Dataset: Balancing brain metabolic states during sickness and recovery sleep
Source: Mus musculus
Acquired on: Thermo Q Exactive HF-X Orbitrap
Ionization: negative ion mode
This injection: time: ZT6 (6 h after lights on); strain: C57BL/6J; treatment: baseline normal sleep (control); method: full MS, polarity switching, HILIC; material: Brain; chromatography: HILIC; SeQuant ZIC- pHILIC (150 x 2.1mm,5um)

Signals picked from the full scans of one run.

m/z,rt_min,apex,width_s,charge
166.054,0.13,9.6e6,8,-
106.041,0.16,6.2e6,5,1
94.981,0.24,8.6e6,9,-
166.054,0.37,9.4e6,11,-
91.022,0.43,4.5e6,18,-
94.980,0.64,8.8e6,5,-
115.076,0.68,4.9e6,14,-
101.061,0.68,4.4e6,33,-
121.029,0.68,4.2e6,35,-
166.054,0.77,9.3e6,9,-
94.980,0.77,8.6e6,7,-
115.076,0.85,4.8e6,24,-
91.022,0.87,4.5e6,18,-
94.980,0.91,9.0e6,5,-
101.061,0.96,4.3e6,23,-
166.054,1.06,1.0e7,51,-
94.981,1.06,9.1e6,14,-
392.976,1.25,6.5e6,15,1
325.184,1.25,6.4e6,10,1
333.256,1.27,7.2e6,9,1
311.168,1.27,6.8e6,10,1
265.148,1.27,5.9e6,16,1
157.123,1.27,4.1e6,8,-
255.233,1.29,8.2e7,5,-
101.061,1.31,4.3e6,32,-
121.029,1.33,4.1e6,28,-
93.034,1.33,3.9e6,17,-
347.210,1.38,8.4e6,8,2
695.428,1.40,6.6e7,9,1
157.123,1.40,6.8e6,10,-
70.817,1.42,8.3e6,6,-
449.303,1.46,1.7e7,17,1
157.123,1.46,7.6e6,4,-
311.295,1.46,5.6e6,13,1
401.290,1.46,5.2e6,16,1
283.264,1.47,1.2e9,17,1
255.233,1.47,1.6e8,8,1
419.293,1.47,2.4e7,14,1
357.301,1.47,1.2e7,17,1
70.817,1.47,1.0e7,14,-
70.817,1.47,9.4e6,16,-
393.278,1.47,5.3e6,16,1
435.250,1.49,6.8e6,14,1
283.273,1.51,7.4e6,18,1
283.227,1.51,6.3e6,11,1
283.252,1.51,4.1e6,11,-
269.248,1.51,4.1e6,17,1
256.236,1.53,2.6e7,10,1
254.249,1.53,1.0e7,7,1
279.124,1.53,9.1e6,14,1
413.197,1.53,8.3e6,14,1
283.304,1.53,6.5e6,11,1
133.066,1.53,4.0e6,16,-
282.280,1.55,1.6e8,19,1
91.022,1.55,4.8e6,36,-
296.259,1.55,4.6e6,14,1
242.176,1.57,5.6e6,9,1
283.301,1.57,5.4e6,4,-
101.061,1.64,4.1e6,9,-
70.817,1.66,5.0e6,9,-
94.980,1.73,9.5e6,44,-
157.123,1.73,5.1e6,21,-
166.054,1.75,9.9e6,10,-
115.076,1.75,5.3e6,24,-
237.124,1.79,5.1e6,25,1
106.041,1.81,6.5e6,4,-
87.045,1.81,5.4e6,25,-
101.061,1.81,5.2e6,17,-
190.145,1.81,5.1e6,3,-
107.036,1.81,4.4e6,7,-
85.029,1.81,4.2e6,4,1
121.029,1.81,4.1e6,16,-
174.956,1.90,7.6e6,11,1
123.021,1.90,4.4e6,5,1
166.054,1.96,2.1e7,34,1
121.029,1.96,3.9e6,6,-
75.009,2.01,3.5e8,4,-
75.009,2.07,5.5e8,9,1
115.076,2.09,5.0e6,9,-
75.009,2.13,5.9e8,8,1
157.123,2.13,4.4e6,11,-
93.034,2.13,4.3e6,10,-
75.009,2.15,6.0e8,7,1
149.001,2.15,7.7e6,4,-
91.022,2.15,5.3e6,34,-
75.009,2.18,6.4e8,6,1
283.264,2.18,1.7e7,13,-
75.009,2.20,6.3e8,4,1
93.034,2.20,4.1e6,7,-
157.123,2.22,4.3e6,4,-
101.061,2.24,4.4e6,12,-
75.009,2.26,6.4e8,4,1
115.076,2.26,5.1e6,12,-
75.009,2.29,5.9e8,6,-
157.123,2.29,4.6e6,12,-
101.061,2.29,4.5e6,4,-
121.029,2.31,4.4e6,7,-
93.034,2.31,4.1e6,17,-
91.022,2.33,5.6e6,10,-
75.009,2.37,6.0e8,10,1
149.001,2.37,1.6e7,27,1
283.264,2.39,1.1e7,4,-
75.014,2.41,6.0e6,8,-
75.003,2.43,5.0e6,4,-
75.009,2.46,4.6e8,8,1
101.061,2.46,4.4e6,16,-
76.012,2.48,1.2e7,10,-
283.264,2.48,9.1e6,21,-
75.009,2.50,3.8e8,4,1
106.041,2.50,7.0e6,6,-
121.029,2.52,4.2e6,7,-
91.022,2.56,5.1e6,9,-
75.009,2.58,2.5e8,6,-
115.076,2.58,4.9e6,37,-
157.123,2.58,4.1e6,36,-
75.009,2.59,2.1e8,5,-
94.980,2.59,1.0e7,27,-
101.061,2.63,4.3e6,20,-
75.009,2.65,1.4e8,9,-
135.945,2.67,4.3e6,8,-
91.022,2.69,5.0e6,17,-
166.054,2.73,1.1e7,9,-
83.025,2.74,9.1e6,10,1
91.030,2.74,4.5e6,11,-
106.041,2.78,4.8e7,3,-
75.009,2.80,8.1e7,8,-
135.945,2.84,7.9e6,10,-
106.041,2.88,3.3e7,4,-
166.054,2.88,1.2e7,9,-
94.981,2.91,1.1e7,9,-
237.124,2.93,1.6e7,7,1
135.945,2.93,1.1e7,7,1
106.041,2.97,4.9e7,9,1
264.137,2.97,3.9e7,4,-
121.029,2.97,9.0e6,26,-
123.056,2.97,8.2e6,3,1
84.951,2.97,6.2e6,3,-
91.022,2.97,4.8e6,10,-
117.056,2.97,4.7e6,4,-
143.035,2.97,3.9e6,4,-
107.036,2.99,2.1e7,4,1
175.072,2.99,2.0e7,4,-
132.057,2.99,1.2e7,4,1
109.041,2.99,1.1e7,4,1
121.052,2.99,1.0e7,4,-
131.036,2.99,7.3e6,4,1
91.030,2.99,7.1e6,7,1
133.052,2.99,6.4e6,4,1
145.052,2.99,5.9e6,7,1
134.036,2.99,5.9e6,4,-
147.068,2.99,5.5e6,4,1
120.057,2.99,5.3e6,7,1
148.052,2.99,5.3e6,4,1
163.062,2.99,5.2e6,4,1
124.052,2.99,5.0e6,4,-
82.041,2.99,4.9e6,7,-
157.052,2.99,4.8e6,4,-
171.068,2.99,4.4e6,4,-
136.052,2.99,4.3e6,4,1
159.068,2.99,4.2e6,4,1
186.078,2.99,3.9e6,4,1
94.981,3.03,1.2e7,7,-
94.981,3.08,1.2e7,5,-
91.022,3.08,4.8e6,6,-
101.061,3.08,4.2e6,6,-
94.981,3.12,1.3e7,5,-
115.076,3.12,5.0e6,7,-
166.054,3.16,1.2e7,11,-
91.022,3.16,4.9e6,13,-
106.041,3.22,1.1e7,5,1
107.036,3.22,3.9e6,5,-
115.076,3.25,4.8e6,10,-
94.981,3.29,1.2e7,11,-
166.054,3.29,1.2e7,9,-
91.022,3.39,5.1e6,7,-
115.076,3.39,4.9e6,10,-
101.061,3.39,4.3e6,5,-
121.029,3.39,4.0e6,7,-
93.034,3.39,4.0e6,7,-
166.054,3.40,1.2e7,6,-
115.076,3.48,4.6e6,6,-
106.041,3.50,5.0e6,5,-
115.076,3.52,4.8e6,5,-
166.054,3.54,1.2e7,9,-
93.034,3.54,4.0e6,8,-
121.029,3.56,4.2e6,11,-
94.981,3.60,1.1e7,7,-
91.022,3.61,5.2e6,8,-
101.061,3.61,4.4e6,22,-
166.054,3.73,1.3e7,19,-
94.981,3.73,1.2e7,5,-
115.076,3.73,4.7e6,7,-
157.123,3.73,4.6e6,59,-
101.061,3.73,4.4e6,10,-
93.034,3.75,4.0e6,14,-
106.041,3.79,4.3e6,7,-
115.076,3.80,5.0e6,25,-
101.061,3.80,4.3e6,8,-
106.041,3.86,1.5e7,8,1
107.036,3.86,7.9e6,5,-
132.057,3.86,4.1e6,5,-
94.981,3.90,1.2e7,21,-
121.029,3.90,4.1e6,8,-
166.054,3.98,1.2e7,5,-
91.022,3.98,5.4e6,9,-
115.076,3.98,4.8e6,6,-
101.061,3.99,4.5e6,6,-
91.022,4.07,5.2e6,5,-
121.029,4.09,4.2e6,17,-
106.041,4.11,5.1e6,7,-
94.980,4.13,1.2e7,8,-
115.076,4.13,4.8e6,6,-
166.054,4.15,1.3e7,10,-
106.041,4.18,4.6e6,7,-
166.054,4.24,1.3e7,9,-
106.041,4.24,5.7e6,6,1
121.029,4.28,4.4e6,9,-
93.034,4.28,4.0e6,21,-
101.061,4.32,4.7e6,25,-
94.980,4.36,1.3e7,7,-
135.066,4.45,1.9e7,5,1
157.123,4.49,4.7e6,39,-
87.045,4.53,6.2e6,12,-
135.066,4.56,1.2e8,6,-
166.054,4.56,1.3e7,15,-
87.045,4.58,7.4e6,3,-
135.066,4.64,1.4e8,9,1
94.981,4.64,1.3e7,14,-
279.125,4.64,1.0e7,17,1
87.045,4.64,8.0e6,8,-
115.076,4.64,5.0e6,14,-
121.029,4.64,4.5e6,38,-
106.041,4.66,5.7e6,9,-
166.054,4.71,1.2e7,10,-
136.069,4.71,7.6e6,12,-
91.022,4.71,5.9e6,27,-
115.076,4.71,4.9e6,9,-
87.045,4.75,7.0e6,5,-
157.123,4.83,4.8e6,28,-
101.061,4.83,4.5e6,19,-
93.034,4.83,4.1e6,36,-
115.076,4.85,4.8e6,11,-
94.981,4.96,1.3e7,7,-
166.054,4.98,1.3e7,10,-
121.029,5.03,4.1e6,5,-
91.022,5.05,5.7e6,13,-
166.054,5.09,1.2e7,8,-
115.076,5.09,4.8e6,8,-
174.099,5.11,1.2e7,6,-
101.061,5.11,4.4e6,8,-
91.022,5.15,5.2e6,12,1
107.036,5.15,4.6e6,5,-
101.061,5.17,4.5e6,3,-
106.041,5.19,9.0e6,5,1
174.099,5.21,1.8e7,12,-
166.054,5.26,1.2e7,9,-
101.061,5.26,4.4e6,20,-
121.029,5.26,4.4e6,12,-
93.034,5.26,4.1e6,34,-
157.123,5.30,4.8e6,40,-
106.041,5.38,4.9e6,11,-
91.022,5.41,5.5e6,8,-
121.029,5.55,4.2e6,13,-
93.034,5.55,4.0e6,23,-
166.054,5.56,1.3e7,22,-
91.022,5.56,5.5e6,13,-
115.076,5.56,4.6e6,6,-
115.076,5.60,4.8e6,5,-
101.061,5.60,4.4e6,9,-
101.061,5.70,4.3e6,8,-
166.054,5.75,1.4e7,9,-
94.981,5.77,1.4e7,38,-
91.022,5.77,5.9e6,17,-
115.076,5.77,4.6e6,8,-
121.029,5.77,4.1e6,6,-
94.981,5.81,1.5e7,5,-
91.022,5.81,5.5e6,5,-
101.061,5.83,4.4e6,5,-
94.981,5.85,1.5e7,7,-
166.054,5.87,1.4e7,3,-
94.981,5.89,1.4e7,7,-
91.022,5.89,5.2e6,5,-
115.076,5.93,4.6e6,6,-
101.061,5.93,4.4e6,7,-
121.029,5.94,4.2e6,7,-
166.054,5.96,1.4e7,14,-
94.981,6.00,1.6e7,10,-
137.104,6.00,1.3e7,6,1
115.076,6.00,4.9e6,8,-
157.123,6.00,4.7e6,14,-
101.061,6.02,4.5e6,8,-
137.104,6.10,1.1e7,10,-
91.022,6.10,6.0e6,10,-
94.981,6.11,1.7e7,9,-
93.035,6.13,4.1e6,10,-
91.022,6.15,6.1e6,11,-
121.029,6.28,4.5e6,24,-
93.034,6.28,4.1e6,45,-
199.038,6.30,2.0e7,22,1
94.981,6.30,1.9e7,12,-
115.076,6.30,5.0e6,6,-
121.029,6.40,4.4e6,17,-
166.054,6.42,1.4e7,20,-
94.981,6.45,1.9e7,11,-
154.057,6.51,7.6e6,10,-
101.061,6.51,4.4e6,12,-
115.076,6.53,4.9e6,15,-
94.981,6.55,1.9e7,8,-
96.970,6.57,9.0e6,9,-
96.970,6.61,8.0e6,7,-
98.967,6.62,4.0e6,7,-
94.981,6.66,1.9e7,6,-
91.022,6.66,5.6e6,12,-
96.970,6.70,1.5e7,5,-
94.981,6.72,1.7e7,6,-
96.970,6.72,1.7e7,5,1
96.970,6.76,1.9e7,5,1
208.934,6.76,7.1e6,23,-
101.061,6.76,4.3e6,5,-
94.981,6.79,1.8e7,5,-
96.970,6.79,1.8e7,5,1
246.057,6.79,4.0e6,19,-
94.981,6.81,1.7e7,5,-
91.022,6.81,4.8e6,6,-
94.981,6.85,1.8e7,5,-
96.970,6.85,1.5e7,6,-
101.061,6.87,4.3e6,10,-
121.029,6.87,4.1e6,16,-
94.981,7.02,2.0e7,14,-
93.035,7.04,4.0e6,45,-
166.054,7.06,1.5e7,20,-
122.085,7.06,4.8e6,5,-
157.123,7.06,4.4e6,59,-
101.061,7.06,4.3e6,8,-
121.029,7.06,4.2e6,33,-
94.981,7.10,2.1e7,6,-
91.022,7.10,5.4e6,14,-
122.085,7.12,6.3e6,7,-
94.981,7.14,2.1e7,5,-
91.022,7.15,4.8e6,5,-
115.076,7.25,4.9e6,23,-
94.981,7.29,2.0e7,10,-
166.054,7.29,1.4e7,5,-
115.076,7.31,4.6e6,9,-
94.981,7.32,2.0e7,10,-
94.981,7.42,2.1e7,6,-
166.054,7.42,1.4e7,8,-
91.022,7.42,5.2e6,14,-
94.981,7.49,2.1e7,7,-
166.054,7.49,1.4e7,10,-
121.029,7.49,4.0e6,5,-
91.022,7.51,5.1e6,7,-
172.958,7.55,4.6e6,43,-
121.029,7.57,4.1e6,8,-
115.076,7.59,4.6e6,12,-
91.022,7.61,5.0e6,10,-
101.061,7.61,4.1e6,3,-
182.073,7.65,7.0e6,5,-
121.029,7.68,4.0e6,9,-
182.073,7.72,1.2e7,8,1
190.094,7.74,1.7e7,10,-
101.061,7.78,4.3e6,17,-
157.123,7.78,4.2e6,111,-
94.980,7.80,2.0e7,19,-
121.029,7.80,3.9e6,6,-
94.980,7.97,2.0e7,13,-
172.958,7.97,5.2e6,43,-
115.076,7.97,4.6e6,18,-
101.061,8.00,4.2e6,11,-
166.054,8.04,1.3e7,26,-
101.061,8.10,4.1e6,7,-
94.980,8.12,1.9e7,8,-
94.981,8.21,1.9e7,5,-
91.022,8.27,4.5e6,7,-
91.022,8.33,5.0e6,6,-
115.076,8.33,4.6e6,10,-
121.029,8.33,4.0e6,30,-
93.034,8.33,4.0e6,64,-
123.061,8.35,6.0e6,6,-
101.061,8.35,4.2e6,24,-
91.022,8.36,4.5e6,8,-
174.956,8.36,4.1e6,51,1
123.061,8.40,7.0e6,8,-
94.981,8.50,2.0e7,5,-
94.981,8.55,2.1e7,7,-
115.076,8.59,4.3e6,5,-
236.929,8.61,4.7e6,32,-
94.981,8.63,2.0e7,17,-
101.061,8.63,4.1e6,16,-
115.076,8.74,4.6e6,18,-
194.906,8.78,6.9e6,5,-
116.928,8.78,5.6e6,5,-
121.029,8.84,4.0e6,15,-
94.981,8.88,1.5e7,6,-
236.929,8.97,4.3e6,12,-
152.059,8.99,5.4e6,3,-
163.073,8.99,3.9e6,10,-
152.059,9.05,2.3e7,5,-
80.975,9.10,8.1e6,17,-
236.929,9.10,4.3e6,5,-
